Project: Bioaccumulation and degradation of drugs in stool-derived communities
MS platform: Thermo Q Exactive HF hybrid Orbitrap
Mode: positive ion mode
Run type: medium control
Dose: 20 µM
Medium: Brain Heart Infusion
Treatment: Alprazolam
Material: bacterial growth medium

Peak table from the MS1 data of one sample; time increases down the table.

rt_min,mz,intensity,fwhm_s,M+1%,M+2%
2.44,419.7269,7.9e5,2,-,-
2.44,380.1930,7.2e5,3,-,-
2.44,442.2665,7.1e5,2,-,-
2.44,314.2187,4.2e5,2,-,-
2.44,151.0580,3.6e6,2,-,-
2.44,276.1345,3.1e6,2,-,-
2.44,747.3386,2.8e6,2,50,-
2.44,242.1136,2.4e6,2,-,-
2.44,417.2135,2.0e6,2,-,-
2.44,146.0812,2.0e6,2,-,-
2.44,320.1617,1.6e6,2,-,-
2.44,814.4563,1.6e6,2,37,-
2.44,87.0267,1.5e6,2,-,-
2.44,61.0113,1.4e6,2,-,-
2.44,100.0760,1.2e6,3,-,-
2.44,401.2877,1.2e6,2,-,-
2.44,429.2711,1.2e6,4,-,-
2.44,145.0973,1.1e6,2,-,-
2.44,166.0533,9.6e5,2,-,-
2.44,383.2289,9.1e5,2,-,-
2.44,241.1549,8.4e5,2,-,-
2.44,736.9319,8.2e5,1,-,-
2.44,231.1705,6.8e5,5,-,-
2.44,403.2557,5.6e5,3,-,-
2.44,370.1742,5.4e5,3,-,-
2.44,751.3661,5.4e5,2,-,-
2.44,284.1721,4.2e5,2,-,-
2.44,313.1436,4.0e5,7,-,-
2.44,330.2136,4.0e5,3,-,-
2.44,396.2127,3.4e5,2,-,-
2.45,195.1607,3.3e6,2,-,-
2.45,553.3346,2.1e6,4,-,-
2.45,221.0922,1.9e6,2,-,-
2.45,796.3641,1.7e6,3,51,-
2.45,306.1477,1.6e6,2,-,-
2.45,141.0820,1.5e6,2,-,-
2.45,148.0428,1.1e6,2,-,-
2.45,112.1033,9.3e5,2,-,-
2.45,157.1022,8.9e5,2,-,-
2.45,456.2822,8.0e5,2,-,-
2.45,199.1079,5.9e5,3,-,-
2.45,795.4255,5.6e5,2,-,-
2.45,368.2294,4.6e5,3,-,-
2.45,272.1971,4.0e5,2,-,-
2.45,103.0546,4.0e5,5,-,-
2.45,431.2141,3.9e5,2,-,-
2.45,121.0844,3.6e5,4,-,-
2.45,126.0551,3.5e5,5,-,-
2.46,619.2911,4.7e6,3,38,-
2.46,157.0974,1.7e6,3,-,-
2.46,126.1028,1.2e6,2,-,-
2.46,107.0706,7.9e5,3,-,-
2.46,217.1184,7.1e5,3,-,-
2.46,382.2451,5.7e5,2,-,-
2.46,185.0922,5.3e5,2,-,-
2.46,391.2084,5.3e5,2,-,-
2.46,300.2030,4.7e5,2,-,-
2.46,229.0932,4.6e5,2,-,-
2.46,408.2247,4.4e5,2,-,-
2.46,84.2664,4.4e5,2,-,-
2.46,205.0973,4.2e5,2,-,-
2.46,304.1505,4.1e5,1,-,-
2.46,675.4192,3.9e5,2,-,-
2.46,329.1284,3.3e5,2,-,-
2.46,274.1763,1.6e6,3,-,-
2.46,155.0816,1.2e6,2,-,-
2.46,163.0979,9.5e5,2,-,-
2.46,444.2821,5.5e5,3,-,-
2.46,377.1901,4.4e5,2,-,-
2.46,229.1184,4.2e5,2,-,-
2.47,378.2026,3.8e6,3,25,-
2.47,330.2026,2.4e6,2,14,-
2.47,72.4882,2.2e6,2,-,-
2.47,472.2769,1.9e6,3,25,-
2.47,86.0605,1.9e6,2,-,-
2.47,652.9048,1.6e6,2,-,-
2.47,270.1562,1.4e6,5,-,-
2.47,357.2134,1.3e6,3,-,-
2.47,72.4895,1.3e6,2,-,-
2.47,84.0812,1.1e6,4,-,-
2.47,103.0870,9.8e5,2,-,-
2.47,289.1394,9.5e5,3,-,-
2.47,263.1715,8.8e5,2,-,-
2.47,163.1023,7.0e5,2,-,-
2.47,72.5997,6.4e5,2,-,-
2.47,447.2271,6.3e5,4,-,-
2.47,198.1239,6.3e5,3,-,-
2.47,201.1236,6.1e5,3,-,-
2.47,254.1139,5.4e5,2,-,-
2.47,350.1736,5.3e5,3,-,-
2.47,525.3043,5.3e5,2,-,-
2.47,130.0501,4.8e5,2,-,-
2.47,182.9853,4.7e5,3,-,-
2.47,118.5974,3.7e5,2,-,-
2.47,244.1295,3.6e5,2,-,-
2.47,708.4304,3.4e5,2,-,-
2.48,411.2604,4.2e6,3,24,-
2.48,286.1762,4.0e6,2,11,-
2.48,659.3403,3.9e6,2,43,-
2.48,130.0864,2.9e6,3,-,-
